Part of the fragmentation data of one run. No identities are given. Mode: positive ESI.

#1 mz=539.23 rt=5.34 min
{"peak_list": [[211.0120,12],[219.2652,4],[229.2500,15],[237.2362,9],[238.1880,5],[255.1473,5],[256.1403,1],[268.7208,1],[285.3005,83],[311.2903,98],[312.2319,4],[520.0587,2],[521.3782,100],[522.4865,27]]}

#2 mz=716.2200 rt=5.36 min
{"peak_list": [[283.2103,4],[285.1823,100],[309.2061,37],[311.2937,5],[519.3698,33],[536.0494,4],[537.1454,49],[680.8911,1],[681.4916,7],[697.7391,1],[698.7788,7]]}

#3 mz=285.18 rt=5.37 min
{"peak_list": [[78.9319,4],[80.9951,24],[83.0664,10],[84.9645,3],[88.9468,5],[94.9888,53],[97.0043,24],[103.0877,12],[109.0395,41],[110.9673,24],[123.1669,38],[137.1057,17],[141.1089,1],[151.0938,4],[156.8161,1],[158.8907,2],[193.0185,13],[209.0758,2],[211.0787,43],[229.2838,100]]}

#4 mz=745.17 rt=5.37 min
{"peak_list": [[285.2075,25],[311.2056,21],[313.3062,10],[337.2835,15],[353.2201,7],[371.2871,17],[381.3272,8],[409.2642,17],[427.2402,17],[441.3483,13],[469.2618,9],[487.2999,16],[505.1743,8],[547.2405,27],[561.3894,29],[564.3052,12],[565.2809,50],[579.4404,86],[597.3737,22],[621.4205,25],[639.3775,62],[649.3918,9],[653.3104,32],[657.3785,26],[667.2921,33],[709.4409,39],[726.8668,29],[727.4907,100]]}

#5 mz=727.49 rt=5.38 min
{"peak_list": [[215.0173,5],[273.1938,6],[293.3006,4],[301.2038,7],[313.0440,4],[345.1231,9],[353.2868,7],[371.4199,5],[373.1061,7],[377.0915,10],[397.1931,6],[423.3272,5],[431.1823,8],[441.2505,10],[481.4573,9],[497.3896,8],[505.3746,4],[523.2687,21],[547.3239,8],[561.3726,22],[579.4172,40],[621.3887,29],[635.3915,21],[639.3508,78],[649.4142,4],[657.5152,6],[667.3843,20],[709.4490,100]]}

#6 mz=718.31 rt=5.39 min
{"peak_list": [[283.1397,2],[285.1568,100],[286.2684,16],[287.3546,1],[309.2380,10],[310.2360,8],[311.3200,59],[312.3244,1],[519.3976,2],[520.5527,10],[521.5435,28],[536.6264,3],[537.3239,6],[538.9086,97],[681.5160,1],[682.4938,3],[683.4631,4],[698.8318,2],[699.7454,3],[700.8254,9]]}

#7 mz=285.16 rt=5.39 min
{"peak_list": [[79.0633,5],[81.0309,28],[82.9259,7],[85.0989,11],[89.1051,6],[93.0173,3],[95.0295,67],[95.9863,5],[97.0526,26],[101.0032,4],[103.0464,13],[109.0616,60],[110.0362,4],[111.0408,25],[111.8610,3],[116.9136,4],[123.0074,49],[124.0242,4],[137.1008,27],[151.0098,4],[163.0881,3],[173.1207,3],[193.2106,10],[194.1403,5],[211.0458,46],[212.1402,4],[229.1768,100],[230.2643,13]]}

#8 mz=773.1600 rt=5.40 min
{"peak_list": [[313.3519,4],[353.3784,4],[365.2564,15],[383.2031,4],[409.2375,6],[425.3801,4],[430.9443,5],[495.3184,8],[496.4434,5],[497.2026,6],[525.4082,4],[540.4552,4],[543.5798,8],[547.4530,4],[579.3968,29],[639.3703,19],[656.3929,6],[677.4187,6],[681.3026,10],[691.6495,4],[694.2402,4],[695.3718,15],[712.3395,10],[713.7001,4],[735.8470,4],[737.4296,25],[753.8393,13],[755.4634,100]]}

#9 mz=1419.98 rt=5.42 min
{"peak_list": [[500.3098,2],[519.4507,9],[521.4175,65],[522.5848,5],[537.2460,3],[538.2269,8],[539.1545,59],[540.3313,5],[541.5718,2],[591.4813,2],[614.6725,2],[677.3054,4],[683.4103,3],[699.2144,4],[700.4603,17],[701.2791,3],[716.2133,12],[717.3741,33],[718.1641,100],[719.2262,9],[720.1891,2],[744.2128,2],[887.5096,3],[892.7351,2],[1139.4865,4],[1220.8186,3],[1328.5276,2],[1368.5503,4]]}

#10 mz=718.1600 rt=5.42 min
{"peak_list": [[285.2831,100],[286.2597,18],[311.1976,89],[519.1796,6],[521.4046,47],[538.2839,39],[539.2305,44],[683.4284,2],[699.5192,7],[700.3463,29]]}

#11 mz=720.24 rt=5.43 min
{"peak_list": [[285.1812,66],[286.2833,44],[287.2759,1],[311.2520,47],[312.2377,36],[521.4390,10],[522.4450,25],[537.3752,1],[538.5047,9],[539.2004,44],[540.0729,100],[683.5208,1],[684.5334,4],[699.6381,1],[700.3366,5],[701.0034,8],[701.8956,11]]}

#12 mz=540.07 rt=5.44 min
{"peak_list": [[149.1839,1],[194.2164,1],[211.0982,3],[212.0800,4],[219.0895,3],[220.0245,2],[229.0371,12],[230.1435,7],[235.0859,2],[237.2077,7],[255.0823,4],[256.0807,3],[271.2967,2],[283.3162,1],[285.1894,79],[286.2206,56],[311.2704,100],[312.3100,57],[521.4513,40],[522.5045,94]]}

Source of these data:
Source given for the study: Uncultured marine microbial community
Acquired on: LTQ
Sample: method: positive ionization, LTQ; material: marine particulate organic matter; extract: intact polar lipids; setting: water column depth 140 m
Study: Intact Polar Lipids from Marine Particulate Org Surface
